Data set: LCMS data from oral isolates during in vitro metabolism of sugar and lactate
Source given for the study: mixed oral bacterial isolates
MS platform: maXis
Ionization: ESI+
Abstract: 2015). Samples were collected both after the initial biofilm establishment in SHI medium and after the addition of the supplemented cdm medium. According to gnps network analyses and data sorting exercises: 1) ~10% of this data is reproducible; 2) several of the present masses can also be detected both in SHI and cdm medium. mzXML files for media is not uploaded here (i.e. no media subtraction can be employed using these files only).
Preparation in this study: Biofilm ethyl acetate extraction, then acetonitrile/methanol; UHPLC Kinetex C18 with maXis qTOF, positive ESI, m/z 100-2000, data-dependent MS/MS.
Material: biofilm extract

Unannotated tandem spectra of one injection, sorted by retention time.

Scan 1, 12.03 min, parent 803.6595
strong (>30%): 184.073 803.660
medium (5-30%): 125.002 185.079 200.958 217.992 250.176 312.915 371.156 381.779 393.171 399.252 411.214 421.917 466.886 475.834 508.883 560.380 587.898 596.849 601.281 604.707 617.029 635.330 644.003 670.873 729.365 742.961 745.155 753.703 756.727 757.488 761.734 800.654 801.525 801.664

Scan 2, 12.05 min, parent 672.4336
strong (>30%): 672.431
medium (5-30%): 158.962 200.953 226.949 241.004 259.866 296.118 304.930 323.953 365.203 384.307 385.775 398.842 404.814 454.838 470.812 484.955 496.262 500.995 508.821 533.379 539.833 543.835 544.852 555.744 589.206 593.373 604.800 608.850 609.149 618.795 632.634 653.121 656.156 669.369 669.431

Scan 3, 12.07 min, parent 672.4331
strong (>30%): 672.431
medium (5-30%): 226.951 230.155 264.963 268.878 292.149 308.943 313.299 319.195 332.803 340.889 375.895 383.983 409.151 442.863 449.316 464.872 509.135 537.270 540.883 558.892 561.280 596.674 603.470 624.114 634.729 641.158 652.018 655.661 656.921 659.285 660.808 668.643 669.483 670.318 670.451

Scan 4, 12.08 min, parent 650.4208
strong (>30%): 650.422
medium (5-30%): 103.074 132.988 158.965 200.953 206.054 215.020 221.133 264.924 282.284 283.174 305.218 362.921 375.193 382.036 393.199 396.838 398.950 422.821 430.839 497.802 498.908 510.901 526.922 563.843 564.831 565.995 571.815 585.637 587.184 599.443 600.838 646.829 647.422 647.705 647.941

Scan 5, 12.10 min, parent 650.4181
strong (>30%): 650.420
medium (5-30%): 129.989 153.160 232.128 244.981 292.860 304.909 312.958 314.925 340.856 375.008 378.919 379.927 424.886 430.897 447.900 468.401 488.969 500.879 508.475 524.837 534.878 537.777 553.228 564.670 582.386 591.842 612.824 628.911 628.956 637.359 643.054 647.022 647.133 648.486

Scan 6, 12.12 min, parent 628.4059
strong (>30%): 628.406
medium (5-30%): 95.083 113.060 129.987 135.002 141.028 157.126 161.125 226.954 253.981 270.971 366.955 395.847 441.274 480.103 492.545 541.115 544.996 560.008 571.739 584.092 600.428 622.027 625.432 626.414
weak (<5%): 355.839 544.890 552.498 553.265 619.900 625.024 625.393 626.328

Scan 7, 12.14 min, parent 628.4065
strong (>30%): 628.405
medium (5-30%): 135.006 158.962 200.953 220.935 226.952 268.871 286.967 289.041 313.313 343.201 357.143 362.929 412.717 417.054 447.331 447.828 451.796 455.789 457.184 479.989 493.897 518.106 543.919 559.000 560.158 560.808 561.799 575.003 614.343 624.009 625.035 625.501 626.433

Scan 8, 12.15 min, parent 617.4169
strong (>30%): 122.063 254.146 307.228 322.239 329.959 343.809 376.200 416.014 439.236 456.006 476.013 486.341 540.003 557.150 558.172 570.193 573.806 574.297 614.357 615.384 615.883
medium (5-30%): 226.951 289.942 331.953 367.016 370.888 373.653 393.957 406.835 477.996 483.869 505.705 538.276 562.365 609.646 614.871

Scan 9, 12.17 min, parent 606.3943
strong (>30%): 606.395
medium (5-30%): 200.948 271.892 292.064 602.600 603.444 604.450
weak (<5%): 236.922 265.962 277.211 298.892 335.112 348.293 371.759 404.916 453.180 470.725 470.812 473.818 520.864 528.303 533.039 538.899 541.795 543.153 578.813 587.425 597.350 598.888 603.778 604.410 604.849

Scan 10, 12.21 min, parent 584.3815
strong (>30%): 584.380
medium (5-30%): 370.348
weak (<5%): 97.078 109.100 158.967 182.971 184.075 191.178 268.819 271.981 284.989 296.917 304.916 329.240 330.845 356.839 378.899 420.320 444.952 514.935 515.898 522.869 526.269 558.018 560.988 564.557 566.464 581.373 582.472

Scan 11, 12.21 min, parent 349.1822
strong (>30%): 349.185
medium (5-30%): 107.968 150.983 180.982 196.975 309.209 347.128

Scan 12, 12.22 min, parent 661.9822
strong (>30%): 659.279 660.291
medium (5-30%): 129.989 184.069 194.131 220.929 226.949 242.930 259.084 262.924 290.926 320.862 323.040 336.925 352.902 391.165 416.920 452.816 514.701 524.814 525.056 572.796 573.906 575.858 584.876 594.930 604.894 620.901 629.420 644.417 644.635 658.605 659.469 659.603 659.908 659.986

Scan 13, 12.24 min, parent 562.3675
strong (>30%): 562.367
medium (5-30%): 177.118 559.413 559.974
weak (<5%): 175.055 227.977 288.916 309.191 312.965 322.879 324.895 346.812 359.864 413.789 424.882 425.900 428.311 433.826 439.762 478.077 481.102 482.250 515.156 521.291 523.816 530.290 547.238 551.366 552.413 559.379 559.511 559.522 559.894 560.412 560.521

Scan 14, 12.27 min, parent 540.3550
strong (>30%): 540.352
medium (5-30%): 133.087 188.103 200.951 216.918 220.938 226.957 288.845 288.916 303.902 360.869 378.287 380.901 397.357 404.909 410.851 415.219 419.182 426.319 473.168 474.750 476.838 498.823 512.477 514.484 520.364 534.321 537.270 537.588 538.322 538.382 538.483 538.546 538.594

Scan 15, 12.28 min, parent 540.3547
strong (>30%): 540.355
medium (5-30%): 133.006 200.953 241.904 281.879 498.264 537.348 537.851 538.364 538.789
weak (<5%): 123.114 128.957 150.131 186.925 194.936 253.065 269.878 283.288 288.920 309.118 372.957 396.929 400.270 404.822 435.187 473.333 474.962 537.639

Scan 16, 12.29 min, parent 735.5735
strong (>30%): 184.074 735.578
medium (5-30%): 124.999 132.986 185.077 200.947 218.863 223.150 226.951 254.901 255.019 255.067 282.940 308.293 310.302 334.224 371.836 372.300 389.258 397.183 426.321 430.847 443.283 482.727 495.695 515.152 583.366 591.574 592.542 592.588 602.781 603.397 661.740 731.572 732.572 733.594

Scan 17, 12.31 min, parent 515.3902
strong (>30%): 133.098 174.989 176.063 232.911 277.901 302.935 312.891 378.338 383.765 387.247 391.161 450.042 472.333 500.354 513.320 515.386
medium (5-30%): 270.008 347.172 455.547 457.342 462.908

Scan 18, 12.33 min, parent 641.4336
strong (>30%): 641.428
medium (5-30%): 301.205 308.859 343.131 364.945 366.890 370.949 372.315 372.903 373.295 385.260 389.832 404.306 416.900 437.190 439.862 462.865 468.418 469.133 491.887 527.201 554.834 574.979 577.215 582.237 583.255 591.822 592.781 594.799 608.884 619.602 633.566 637.454 638.595 639.407

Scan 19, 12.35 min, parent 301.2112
strong (>30%): 258.250 301.211
medium (5-30%): 93.079 117.089 184.890 217.097 239.240 240.160 240.229 241.245 257.253 259.251 260.248 267.115 267.203 276.261 277.267 284.273 287.096

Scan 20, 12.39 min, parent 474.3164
strong (>30%): 474.314
medium (5-30%): 135.001 200.944 255.929 270.977 281.245 336.922 383.025 413.287 414.271 457.316 458.300 471.349 472.273 472.307 472.342

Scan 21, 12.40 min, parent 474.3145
strong (>30%): 474.315
medium (5-30%): 131.085 133.091 153.000 184.079 184.893 199.123 201.953 233.196 250.180 261.148 270.973 283.258 288.926 336.933 348.965 363.839 386.167 407.859 435.108 457.397 458.393 471.819
weak (<5%): 370.256 414.125 468.815

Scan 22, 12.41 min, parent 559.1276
strong (>30%): 559.130
medium (5-30%): 216.920 226.951 256.254 301.227 406.329 450.202 470.816 487.887 492.130
weak (<5%): 158.965 194.933 243.215 301.207 301.221 313.215 333.268 378.923 491.790 492.832 516.083 552.760

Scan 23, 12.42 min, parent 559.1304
strong (>30%): 559.132
medium (5-30%): 135.008 173.078 200.950 289.901 326.911 347.257 420.871 433.325 457.686 502.185 555.477 557.341
weak (<5%): 357.136 419.798 554.994

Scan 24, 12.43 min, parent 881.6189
strong (>30%): 881.615
medium (5-30%): 117.962 184.888 206.901 263.204 268.934 333.864 357.143 367.062 412.903 416.880 427.919 437.182 497.362 514.877 549.167 599.453 606.971 642.555 644.015 698.872 699.840 710.696 720.839 742.805 767.590 770.730 788.931 805.903 811.841 813.986 817.538 851.776 877.318 879.695 879.766

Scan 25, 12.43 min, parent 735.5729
strong (>30%): 184.074 735.568
medium (5-30%): 125.006 128.952 154.003 185.071 200.954 226.885 226.948 244.981 267.161 308.293 378.957 426.323 530.886 590.547 591.578 592.574 593.567 731.591 733.402 733.526 733.583
weak (<5%): 135.001 195.943 346.798 366.288 403.198 448.878 600.862 615.433 653.091 665.108 731.549 732.653 733.246

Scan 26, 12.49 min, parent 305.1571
strong (>30%): 305.158
medium (5-30%): 135.004 171.011 255.184 266.280

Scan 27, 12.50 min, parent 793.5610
strong (>30%): 793.564
medium (5-30%): 150.126 184.079 205.912 217.077 226.948 303.229 304.242 307.828 327.221 368.894 381.830 434.822 452.841 467.200 495.557 502.819 521.827 557.735 576.909 604.130 605.542 612.509 654.592 655.534 658.631 658.850 659.775 670.600 725.742 726.144 751.650 777.752 788.697 790.553 791.622

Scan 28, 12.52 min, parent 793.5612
strong (>30%): 793.562
medium (5-30%): 80.072 183.826 184.073 195.027 239.231 303.899 310.316 320.869 327.937 416.851 449.738 463.131 469.177 494.172 494.564 511.361 524.841 604.737 605.555 616.565 640.972 651.236 658.958 720.252 725.554 734.502 735.457 745.481 753.064 771.366 776.587 783.708 789.642 789.698 790.671

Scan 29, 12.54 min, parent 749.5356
strong (>30%): 749.541
medium (5-30%): 97.098 124.999 129.049 140.113 145.995 156.984 184.073 216.945 237.192 277.092 289.285 307.870 336.823 344.087 353.321 365.135 404.286 438.961 474.941 543.790 559.532 570.527 577.512 590.560 605.580 614.965 663.574 670.462 709.486 736.786 746.612 747.493 747.567 747.591 747.673

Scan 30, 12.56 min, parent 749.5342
strong (>30%): 184.071 749.538
medium (5-30%): 120.965 129.056 130.990 135.112 135.129 147.115 153.128 167.979 169.984 185.080 223.171 226.956 233.026 247.236 270.859 362.853 381.313 389.946 456.946 463.783 570.569 604.530 605.565 606.574 609.587 609.882 649.034 673.846 689.993 709.509 711.530 746.656 746.838 747.839
